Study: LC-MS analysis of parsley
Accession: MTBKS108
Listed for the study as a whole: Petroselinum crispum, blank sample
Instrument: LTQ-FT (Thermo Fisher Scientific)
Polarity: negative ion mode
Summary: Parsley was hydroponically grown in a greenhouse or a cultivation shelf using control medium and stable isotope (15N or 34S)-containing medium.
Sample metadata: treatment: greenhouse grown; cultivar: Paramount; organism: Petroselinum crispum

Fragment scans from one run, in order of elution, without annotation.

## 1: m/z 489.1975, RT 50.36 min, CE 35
msms = [(284.1766,20),(285.0986,100),(429.1034,5),(443.1722,7),(447.2631,4)]

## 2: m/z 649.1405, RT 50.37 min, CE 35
msms = [(472.3322,3),(473.2971,15),(587.2252,11),(588.2147,37),(589.2142,82),(605.1953,8),(606.2242,42),(607.2183,100),(630.2158,3),(631.2593,8)]

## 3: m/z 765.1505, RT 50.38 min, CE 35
msms = [(342.3326,4),(385.1562,5),(399.2766,4),(417.3635,46),(421.4444,4),(445.2939,4),(501.1940,4),(519.1651,25),(521.6293,3),(544.9868,4),(546.5307,3),(561.2235,7),(563.2751,5),(569.2900,4),(588.2208,6),(589.2379,10),(598.5300,4),(601.1999,13),(613.2983,7),(617.0975,3),(619.3620,100),(621.6307,7),(645.8685,3),(657.3268,4),(675.1804,11),(677.0099,38),(677.9299,6),(679.3062,71),(685.2200,6),(705.3507,5),(711.0627,3),(720.3492,12),(721.3740,37),(723.4713,3),(746.5834,5),(747.4515,15)]

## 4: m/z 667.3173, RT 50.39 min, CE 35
msms = [(431.3220,15),(449.4122,22),(491.3318,100),(545.3454,4),(563.4435,8),(581.3718,2),(605.2779,11),(607.3275,2),(623.4031,2),(649.3176,18)]

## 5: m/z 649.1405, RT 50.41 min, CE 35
msms = [(472.3862,7),(473.3597,33),(587.0368,7),(588.2474,22),(589.1674,87),(605.3478,6),(606.4702,24),(607.2991,100),(630.2447,5),(631.3109,6)]

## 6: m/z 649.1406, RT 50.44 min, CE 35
msms = [(472.1519,4),(473.3337,14),(587.1913,7),(588.2864,28),(589.3148,72),(605.1810,6),(606.1994,27),(607.3104,100),(630.2466,5),(631.2244,9)]

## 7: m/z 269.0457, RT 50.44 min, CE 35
msms = [(116.9126,5),(149.0485,8),(151.1428,9),(155.0374,1),(157.1901,2),(159.0582,3),(161.0701,2),(169.1283,5),(181.1095,9),(183.0804,12),(196.1575,7),(197.1493,12),(198.0723,2),(201.0676,10),(202.0514,1),(203.0867,3),(224.1311,10),(225.1180,51),(226.0842,5),(227.0623,12),(241.1800,2),(251.0915,1),(269.0493,100)]

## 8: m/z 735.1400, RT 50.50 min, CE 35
msms = [(257.0556,8),(271.0470,8),(361.0863,14),(396.3243,7),(468.7319,8),(489.4557,7),(520.3102,8),(521.2387,7),(523.3231,8),(539.2354,30),(545.1149,53),(547.0369,11),(558.4026,31),(559.2350,98),(589.1414,15),(589.8819,8),(601.2906,9),(603.4005,7),(614.0447,7),(623.6011,20),(647.2300,100),(649.4831,18),(664.2573,21),(672.4840,15),(674.4407,23),(681.8365,27),(686.4721,13),(689.4301,7),(690.6948,77),(691.4145,28),(692.5231,39),(701.4463,20),(702.1737,11),(704.6140,8),(716.4075,26),(717.4612,37)]

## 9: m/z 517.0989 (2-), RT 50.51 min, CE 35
msms = [(164.9043,7),(179.0983,4),(215.2968,6),(227.2743,3),(249.2857,4),(267.4229,3),(268.1949,8),(269.0795,100),(270.1553,11),(272.0988,7),(272.9083,12),(295.0905,4),(303.2188,6),(330.1348,16),(341.2518,17),(343.0323,8),(354.2086,9),(355.3385,40),(365.5123,4),(367.0912,15),(374.0773,11),(397.2191,25),(399.3597,6),(423.4543,5),(429.5957,5),(430.9965,25),(441.2530,6),(454.8803,18),(455.7142,6),(457.3689,16),(473.4055,38),(475.2581,48),(487.5234,5),(496.9596,6),(499.2439,88),(502.3046,10)]

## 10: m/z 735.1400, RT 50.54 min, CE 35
msms = [(455.4577,21),(498.6575,25),(524.6543,22),(531.2880,21),(541.4490,48),(558.1935,27),(559.3594,37),(631.4493,25),(647.3998,23),(656.4708,18),(674.3250,47),(687.1099,24),(689.9678,53),(691.0483,27),(700.4517,16),(707.7191,35),(715.9207,19),(717.5151,100)]

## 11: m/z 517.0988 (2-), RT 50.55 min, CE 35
msms = [(157.0461,5),(165.2910,13),(261.3366,6),(268.0203,25),(269.1336,100),(294.0657,3),(297.9671,10),(302.6774,7),(311.0524,15),(313.2118,7),(330.0188,5),(331.2853,22),(337.1257,3),(338.4153,12),(343.0565,6),(355.1643,21),(356.0353,8),(373.4515,8),(381.1292,28),(390.2032,2),(393.0543,8),(400.0995,6),(431.1338,62),(435.4044,5),(457.1705,16),(467.3997,7),(473.2496,40),(474.6177,4),(475.5556,17),(487.5438,5),(488.4093,10),(489.4128,15),(499.1507,53),(502.2900,10)]

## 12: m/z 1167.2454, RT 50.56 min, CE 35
msms = [(473.1558,6),(562.9806,2),(605.2455,100),(648.6742,6),(1004.5085,2),(1007.1062,5),(1009.4973,3),(1123.2256,2)]

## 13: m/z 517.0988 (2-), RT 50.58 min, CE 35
msms = [(162.6933,3),(207.8734,7),(227.2449,8),(269.2036,72),(271.0920,5),(272.8622,5),(290.9698,4),(295.2809,11),(300.5250,6),(334.2725,6),(336.9849,23),(338.4455,7),(353.8856,4),(355.0123,19),(362.8853,5),(369.2258,5),(373.5829,12),(381.2143,10),(385.3339,18),(415.1818,14),(418.7309,4),(423.1510,4),(427.4041,6),(430.6862,11),(435.8039,9),(442.2862,6),(456.6987,22),(457.4342,16),(469.8237,3),(471.0635,5),(473.2033,100),(475.5543,12),(485.3102,10),(488.4776,5),(499.1702,33),(710.3238,9)]

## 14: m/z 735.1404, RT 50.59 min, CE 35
msms = [(467.2750,24),(557.2975,81),(573.0416,11),(615.1220,33),(647.4677,100),(649.6278,30),(660.4411,12),(717.4677,99)]

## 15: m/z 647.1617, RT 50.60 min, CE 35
msms = [(587.2116,69),(605.1744,100)]

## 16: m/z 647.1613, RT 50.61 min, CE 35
msms = [(587.1996,71),(605.1631,100)]

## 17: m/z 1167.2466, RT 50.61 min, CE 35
msms = [(473.0811,5),(604.5846,18),(605.3011,100),(649.0624,4),(846.3763,6),(990.9546,3),(991.8906,5),(1003.2311,3),(1006.8743,4),(1078.6699,6),(1130.3839,7)]

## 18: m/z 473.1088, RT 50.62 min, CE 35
msms = [(268.1454,30),(269.0864,100),(270.0208,44),(311.0755,6),(312.1129,4)]

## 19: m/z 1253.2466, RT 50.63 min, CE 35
msms = [(604.8458,44),(647.1414,43),(689.6006,44),(734.3719,63),(1073.1034,43),(1190.4542,100),(1208.8284,59)]

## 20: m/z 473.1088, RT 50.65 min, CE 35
msms = [(268.1808,36),(269.1349,100),(270.0833,30),(283.1175,2),(311.0828,6),(312.0513,2)]

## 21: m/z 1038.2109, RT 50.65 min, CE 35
msms = [(431.1131,2),(434.2975,2),(473.1221,82),(474.1931,100),(475.1813,54),(476.1582,36),(517.5291,4),(563.4027,2),(565.2200,2),(580.2064,3),(991.4250,2),(992.2417,3),(993.3096,4),(993.9241,10),(1019.5099,9),(1020.3662,3)]

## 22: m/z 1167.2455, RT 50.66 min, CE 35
msms = [(382.9441,3),(473.2289,10),(605.1724,100),(648.7149,10),(830.8738,4),(1005.3652,2),(1047.1566,2)]

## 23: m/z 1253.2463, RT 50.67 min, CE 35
msms = [(676.9722,49),(758.8523,100),(914.6345,18)]

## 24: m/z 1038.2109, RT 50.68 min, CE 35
msms = [(341.2335,2),(414.0418,3),(432.3835,3),(458.2684,2),(473.0758,58),(474.1230,100),(475.2064,82),(476.1920,41),(491.1975,5),(519.0729,3),(545.0481,5),(563.2461,5),(623.7563,2),(635.3480,2),(803.3456,3),(832.6040,2),(857.1866,2),(905.1567,3),(949.0393,3),(977.2766,4),(991.8212,2),(993.2384,14),(994.1431,3),(1005.0798,6),(1019.3588,2),(1020.3252,6)]

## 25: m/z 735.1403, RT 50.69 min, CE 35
msms = [(355.4093,7),(373.3199,19),(499.3279,5),(509.6118,11),(536.2313,10),(559.3609,100),(587.3985,9),(606.6163,23),(609.1483,9),(613.3937,8),(629.3622,8),(631.3730,60),(648.3389,25),(649.6127,32),(650.2750,10),(675.4830,35),(691.4666,17),(692.2585,30),(707.2098,9),(717.3098,79)]

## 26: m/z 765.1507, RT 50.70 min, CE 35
msms = [(299.0918,2),(416.9031,15),(418.3436,2),(427.5029,4),(494.5664,6),(521.4448,13),(562.4818,13),(565.3257,2),(569.5172,4),(589.7959,11),(594.9988,9),(618.3189,8),(619.4421,2),(620.2366,2),(628.2758,2),(636.5394,3),(651.3201,4),(677.2670,5),(678.0806,100),(680.2034,4),(702.9858,6),(705.4389,3),(706.2381,6),(718.4316,9),(721.2711,4),(748.5711,2)]

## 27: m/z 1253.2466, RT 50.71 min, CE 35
msms = [(591.4647,40),(605.3801,62),(647.0392,56),(743.0613,73),(866.4427,60),(892.9822,30),(982.9342,61),(1077.5830,44),(1078.2687,51),(1104.5004,100),(1108.2284,34),(1199.3153,37),(1234.6920,48)]

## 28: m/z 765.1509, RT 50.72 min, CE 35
msms = [(617.2844,3),(618.3013,16),(619.4442,2),(636.1420,5),(676.8900,11),(678.1300,100),(707.3919,3),(725.3834,2)]

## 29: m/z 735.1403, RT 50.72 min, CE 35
msms = [(314.0428,5),(394.3893,10),(473.1259,3),(489.1249,4),(535.2289,10),(539.4118,5),(559.4306,100),(563.1353,13),(570.4257,5),(579.5320,3),(600.2317,10),(606.6372,7),(615.5547,3),(648.2636,9),(650.2913,4),(659.6495,8),(673.4047,45),(693.4507,5),(700.8303,4),(705.4649,3),(717.3544,46),(719.2944,17)]

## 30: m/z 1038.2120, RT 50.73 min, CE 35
msms = [(298.9453,4),(301.3597,9),(329.7587,6),(394.3955,3),(417.1917,7),(431.1920,10),(458.4699,3),(471.3423,8),(473.2269,68),(474.2666,92),(475.3192,100),(476.2067,69),(491.3486,7),(492.4010,15),(553.4641,3),(563.1921,25),(563.9017,4),(565.1040,4),(594.2881,9),(600.3545,9),(641.2847,4),(663.2977,4),(684.3585,15),(697.4014,7),(744.5697,5),(861.2692,20),(875.7006,7),(936.4779,7),(948.5363,7),(949.4562,8),(951.9784,4),(959.6243,7),(991.0630,5),(993.5447,26),(994.2151,9),(1019.7395,7)]
